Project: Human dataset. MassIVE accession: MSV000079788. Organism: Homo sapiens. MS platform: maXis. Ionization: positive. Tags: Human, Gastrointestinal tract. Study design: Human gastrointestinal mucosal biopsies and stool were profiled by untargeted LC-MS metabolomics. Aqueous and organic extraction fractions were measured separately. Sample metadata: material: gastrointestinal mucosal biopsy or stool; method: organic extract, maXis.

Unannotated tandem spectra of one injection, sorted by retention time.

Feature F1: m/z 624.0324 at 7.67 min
strong (>30%): 622.029
medium (5-30%): 477.988 540.004
weak (<5%): 393.969 475.991 558.015

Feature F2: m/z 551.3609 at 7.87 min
strong (>30%): 113.975 143.987 170.001 184.018 184.074 188.013 198.034 211.916 282.126 283.133 285.953 301.142 319.154 369.333

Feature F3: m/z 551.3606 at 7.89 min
strong (>30%): 113.975 170.001 184.017 184.072 188.012 198.034 211.916 229.926 282.128 283.132 285.954 301.143 319.155 369.336

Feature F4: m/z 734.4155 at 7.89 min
strong (>30%): 184.073 468.158
medium (5-30%): 239.947 257.959 282.124 341.306 394.120 412.129 430.138 466.164 469.161 507.214 524.219 734.416

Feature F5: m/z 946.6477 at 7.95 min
strong (>30%): 494.358
medium (5-30%): 198.050 322.346 323.349 340.356 341.363 420.321 451.310 476.349 495.361 496.364
weak (<5%): 142.027 342.358 477.352

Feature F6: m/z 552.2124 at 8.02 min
strong (>30%): 184.073 211.916 212.923 227.950 229.930 242.955 247.936 255.941 285.952 369.335
medium (5-30%): 184.933 239.947 283.956 497.255

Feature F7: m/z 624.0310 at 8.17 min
strong (>30%): 622.028
medium (5-30%): 540.004
weak (<5%): 393.970 475.992 477.986 558.013

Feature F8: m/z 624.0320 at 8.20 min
strong (>30%): 622.028
medium (5-30%): 540.004
weak (<5%): 393.969 477.988 558.017

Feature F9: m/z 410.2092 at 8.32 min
strong (>30%): 238.064 251.074 252.081 335.165 336.172 337.179 355.190 376.316 377.321
medium (5-30%): 129.971 141.961 333.150 338.180 356.195

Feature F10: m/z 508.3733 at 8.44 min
strong (>30%): 309.996 336.364 339.221 508.370
medium (5-30%): 125.003 155.008 163.025 290.910 326.003 337.367 355.189 395.256 465.358 490.356

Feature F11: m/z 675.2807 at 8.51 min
strong (>30%): 675.281
medium (5-30%): 184.074 367.197 409.175 471.132
weak (<5%): 134.985 275.201 293.226 304.832 311.306 330.939 351.255 368.198 410.181

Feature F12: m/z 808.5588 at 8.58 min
strong (>30%): 146.978 184.068 603.517 625.499 749.488 808.559
medium (5-30%): 265.248 604.520 626.500 627.503 750.490 751.490
weak (<5%): 185.069 605.526

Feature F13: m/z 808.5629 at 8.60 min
strong (>30%): 146.978 625.501 749.492 808.564
medium (5-30%): 184.069 265.248 603.518 604.523 626.503 627.508 750.493 751.497
weak (<5%): 467.242 605.525

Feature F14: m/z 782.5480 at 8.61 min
strong (>30%): 146.978 184.069
medium (5-30%): 577.505 578.509 599.486 600.488 723.474 724.480 782.547

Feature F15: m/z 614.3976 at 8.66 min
strong (>30%): 333.148 334.158 335.166
medium (5-30%): 212.046 224.049 237.054 238.067 255.060 277.090 278.095 281.086 295.098 332.146 336.175

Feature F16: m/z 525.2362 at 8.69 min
strong (>30%): 525.234
medium (5-30%): 104.105 155.015 184.071 341.304 342.302 391.163
weak (<5%): 141.923 267.265 314.114 339.221 354.294 361.156 393.179

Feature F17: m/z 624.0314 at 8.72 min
strong (>30%): 622.030
medium (5-30%): 477.989 540.005
weak (<5%): 558.016

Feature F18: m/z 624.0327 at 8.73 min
strong (>30%): 622.030
medium (5-30%): 540.005
weak (<5%): 393.971 475.993 477.989 558.017

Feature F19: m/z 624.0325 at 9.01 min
strong (>30%): 622.029
medium (5-30%): 477.988 540.005
weak (<5%): 475.992 558.014

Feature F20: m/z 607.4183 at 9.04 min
strong (>30%): 142.006 170.001 184.015 188.012 198.032 309.277 310.155 311.163 329.173 347.182 351.222
medium (5-30%): 141.969 312.174 352.224

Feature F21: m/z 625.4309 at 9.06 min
strong (>30%): 622.024 623.027
medium (5-30%): 477.986 540.002 541.005 558.010
weak (<5%): 393.967 455.983 475.990 478.984

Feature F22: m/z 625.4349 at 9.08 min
strong (>30%): 622.029 623.032
medium (5-30%): 477.989 540.006 541.011
weak (<5%): 393.971 415.969 455.987 475.992 478.987 558.016

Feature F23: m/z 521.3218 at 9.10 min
strong (>30%): 521.323
medium (5-30%): 184.072 350.374
weak (<5%): 166.064 222.242 314.073 339.290 343.148 347.289 351.381 387.090 421.283 465.259 507.290

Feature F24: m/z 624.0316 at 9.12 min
strong (>30%): 622.029
medium (5-30%): 477.988 540.005
weak (<5%): 393.970 558.015

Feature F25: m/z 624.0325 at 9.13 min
strong (>30%): 622.028
medium (5-30%): 477.989 540.005
weak (<5%): 393.970 475.992 558.015

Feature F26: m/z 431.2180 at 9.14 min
strong (>30%): 431.217
medium (5-30%): 98.953 177.164 184.071 186.982 189.010 200.998 251.084 272.135 314.097 335.164 347.181 373.316 419.288

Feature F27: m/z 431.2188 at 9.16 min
strong (>30%): 431.216
medium (5-30%): 135.926 152.999 161.134 175.164 185.017 191.011 273.978 277.278 328.189 339.218 347.189 350.333 374.245

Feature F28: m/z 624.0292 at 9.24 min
strong (>30%): 622.029
medium (5-30%): 477.988 540.005
weak (<5%): 393.970 475.994 558.015

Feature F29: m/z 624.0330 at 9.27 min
strong (>30%): 622.028
medium (5-30%): 477.988 540.004
weak (<5%): 393.970 455.986 558.014

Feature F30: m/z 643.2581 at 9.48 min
strong (>30%): 643.258
weak (<5%): 157.958 195.097 311.137 327.215 353.174 386.178 424.791 458.768 566.207 604.517 623.288 640.316 641.301
